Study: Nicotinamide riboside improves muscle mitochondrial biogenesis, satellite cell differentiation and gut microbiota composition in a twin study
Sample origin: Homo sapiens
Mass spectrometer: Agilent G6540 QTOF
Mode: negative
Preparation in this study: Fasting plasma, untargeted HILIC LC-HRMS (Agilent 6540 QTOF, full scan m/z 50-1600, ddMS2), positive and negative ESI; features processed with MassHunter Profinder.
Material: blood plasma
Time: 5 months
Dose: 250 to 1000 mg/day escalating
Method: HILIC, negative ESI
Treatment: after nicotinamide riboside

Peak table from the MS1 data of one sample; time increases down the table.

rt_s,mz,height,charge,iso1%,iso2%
708,278.991,9.9e2,-,-,-
708,797.006,9.4e2,-,-,-
708,847.007,9.1e2,-,-,-
709,598.994,1.1e3,-,-,-
709,705.003,9.1e2,-,-,-
710,520.995,1.1e3,-,-,-
710,909.013,9.2e2,-,-,-
710,448.996,1.1e3,-,-,-
710,404.995,1.1e3,-,-,-
710,508.999,1.1e3,-,-,-
710,600.998,1.1e3,-,-,-
710,526.991,1.0e3,-,-,-
710,398.992,1.0e3,-,-,-
710,717.004,1.0e3,-,-,-
710,709.003,9.3e2,-,-,-
710,811.005,9.2e2,-,-,-
710,713.007,9.0e2,-,-,-
710,683.003,9.0e2,-,-,-
710,352.995,8.5e2,-,-,-
710,939.008,8.0e2,-,-,-
710,795.010,8.0e2,-,-,-
711,530.994,1.1e3,-,-,-
711,657.003,1.0e3,-,-,-
711,340.993,1.0e3,-,-,-
711,364.995,9.9e2,-,-,-
711,829.012,9.6e2,-,-,-
711,979.011,8.6e2,-,-,-
711,785.000,8.5e2,-,-,-
711,236.982,8.3e2,-,-,-
711,819.015,8.0e2,-,-,-
711,366.998,1.1e3,-,-,-
711,614.998,1.0e3,-,-,-
711,168.990,7.9e2,-,-,-
711,809.011,7.8e2,-,-,-
712,322.995,1.2e3,-,-,-
712,669.003,1.1e3,-,-,-
712,701.007,1.1e3,-,-,-
712,312.992,1.1e3,-,-,-
712,290.989,1.0e3,-,-,-
712,723.000,9.9e2,-,-,-
712,398.998,9.2e2,-,-,-
712,703.003,8.8e2,-,-,-
712,907.008,8.2e2,-,-,-
713,637.000,1.2e3,-,-,-
713,400.996,1.1e3,-,-,-
713,793.004,9.9e2,-,-,-
713,867.003,9.1e2,-,-,-
713,991.007,7.8e2,-,-,-
713,394.992,1.2e3,-,-,-
713,476.993,9.9e2,-,-,-
713,1035.004,9.1e2,-,-,-
713,933.006,8.3e2,-,-,-
713,286.984,8.2e2,-,-,-
713,521.002,7.8e2,-,-,-
714,566.991,1.1e3,-,-,-
714,291.003,1.0e3,-,-,-
714,815.007,9.9e2,-,-,-
714,864.994,8.8e2,-,-,-
714,913.009,8.8e2,-,-,-
714,875.000,8.3e2,-,-,-
714,965.009,8.3e2,-,-,-
715,550.994,1.2e3,-,-,-
715,342.993,1.1e3,-,-,-
715,513.000,1.0e3,-,-,-
715,835.008,9.2e2,-,-,-
715,660.989,8.6e2,-,-,-
715,756.997,8.4e2,-,-,-
715,362.997,8.2e2,-,-,-
715,831.004,7.7e2,-,-,-
715,713.001,1.1e3,-,-,-
715,511.003,1.0e3,-,-,-
715,366.992,9.9e2,-,-,-
715,284.997,9.8e2,-,-,-
715,777.004,9.0e2,-,-,-
715,975.007,8.4e2,-,-,-
716,464.998,1.2e3,-,-,-
716,524.994,1.2e3,-,-,-
716,590.998,1.1e3,-,-,-
716,449.001,1.1e3,-,-,-
716,495.000,1.1e3,-,-,-
716,504.996,1.0e3,-,-,-
716,821.002,9.8e2,-,-,-
716,752.993,8.5e2,-,-,-
716,254.988,7.8e2,-,-,-
716,180.989,1.2e3,-,-,-
716,508.993,1.1e3,-,-,-
716,637.006,1.0e3,-,-,-
716,726.997,1.0e3,-,-,-
716,771.007,9.8e2,-,-,-
716,929.009,8.3e2,-,-,-
716,885.000,7.7e2,-,-,-
717,288.998,1.2e3,-,-,-
717,699.002,1.2e3,-,-,-
717,492.992,1.1e3,-,-,-
717,690.997,1.0e3,-,-,-
717,304.996,9.9e2,-,-,-
717,618.995,9.5e2,-,-,-
717,808.999,8.1e2,-,-,-
718,745.003,1.2e3,-,-,-
718,627.001,1.1e3,-,-,-
718,113.989,9.7e2,-,-,-
718,837.010,8.5e2,-,-,-
718,989.006,7.7e2,-,-,-
718,602.997,1.2e3,-,-,-
718,532.997,1.1e3,-,-,-
718,704.999,9.9e2,-,-,-
718,901.009,9.5e2,-,-,-
718,875.015,8.9e2,-,-,-
718,937.007,8.5e2,-,-,-
719,819.007,9.4e2,-,-,-
719,793.014,8.5e2,-,-,-
719,811.005,8.3e2,-,-,-
719,424.999,1.2e3,-,-,-
719,569.003,1.1e3,-,-,-
719,502.998,1.0e3,-,-,-
719,735.002,1.0e3,-,-,-
719,640.999,9.9e2,-,-,-
719,328.992,8.3e2,-,-,-
720,739.005,1.2e3,-,-,-
720,663.001,1.1e3,-,-,-
720,400.992,1.1e3,-,-,-
720,657.000,1.1e3,-,-,-
720,843.005,1.1e3,-,-,-
720,629.000,1.1e3,-,-,-
720,641.003,1.1e3,-,-,-
720,789.002,1.0e3,-,-,-
720,765.003,9.3e2,-,-,-
720,552.990,8.3e2,-,-,-
721,781.004,1.2e3,-,-,-
721,412.995,1.1e3,-,-,-
721,525.000,9.7e2,-,-,-
721,759.008,8.5e2,-,-,-
721,863.009,8.2e2,-,-,-
721,789.012,8.1e2,-,-,-
721,785.010,8.0e2,-,-,-
721,959.008,7.8e2,-,-,-
721,342.995,1.1e3,-,-,-
721,262.993,1.0e3,-,-,-
721,306.992,9.9e2,-,-,-
721,895.008,9.1e2,-,-,-
722,737.004,1.0e3,-,-,-
722,791.001,9.9e2,-,-,-
722,873.010,9.2e2,-,-,-
722,809.012,8.9e2,-,-,-
722,310.993,8.5e2,-,-,-
722,378.999,1.2e3,-,-,-
722,474.997,1.2e3,-,-,-
722,448.994,1.1e3,-,-,-
722,609.002,1.1e3,-,-,-
722,334.991,1.0e3,-,-,-
722,206.989,8.3e2,-,-,-
722,1011.024,8.0e2,-,-,-
722,1041.007,7.9e2,-,-,-
723,671.000,1.1e3,-,-,-
723,642.998,1.0e3,-,-,-
723,364.994,1.0e3,-,-,-
723,615.005,1.0e3,-,-,-
723,446.993,9.4e2,-,-,-
724,466.998,1.2e3,-,-,-
724,386.995,1.2e3,-,-,-
724,394.993,1.1e3,-,-,-
724,510.995,1.1e3,-,-,-
724,302.990,1.1e3,-,-,-
724,753.004,1.0e3,-,-,-
724,733.001,1.0e3,-,-,-
724,807.005,9.8e2,-,-,-
724,282.999,9.7e2,-,-,-
724,829.002,9.3e2,-,-,-
724,542.994,9.2e2,-,-,-
724,893.007,8.7e2,-,-,-
724,574.999,1.2e3,-,-,-
724,392.994,1.2e3,-,-,-
724,582.993,1.1e3,-,-,-
724,226.993,1.0e3,-,-,-
725,508.990,1.1e3,-,-,-
725,591.000,1.1e3,-,-,-
725,502.992,1.1e3,-,-,-
725,610.991,1.1e3,-,-,-
725,460.993,1.1e3,-,-,-
725,755.001,9.7e2,-,-,-
725,652.995,9.6e2,-,-,-
725,236.981,9.3e2,-,-,-
725,863.003,8.3e2,-,-,-
725,905.012,7.9e2,-,-,-
726,787.004,9.6e2,-,-,-
726,284.991,7.9e2,-,-,-
726,764.997,7.7e2,-,-,-
726,715.001,1.1e3,-,-,-
726,727.004,9.8e2,-,-,-
726,696.998,9.4e2,-,-,-
726,286.993,8.6e2,-,-,-
726,749.006,8.4e2,-,-,-
727,242.988,9.2e2,-,-,-
727,352.990,9.1e2,-,-,-
727,925.004,8.9e2,-,-,-
727,252.987,7.9e2,-,-,-
727,969.008,7.9e2,-,-,-
727,119.036,7.9e2,-,-,-
727,274.993,1.0e3,-,-,-
727,284.997,9.9e2,-,-,-
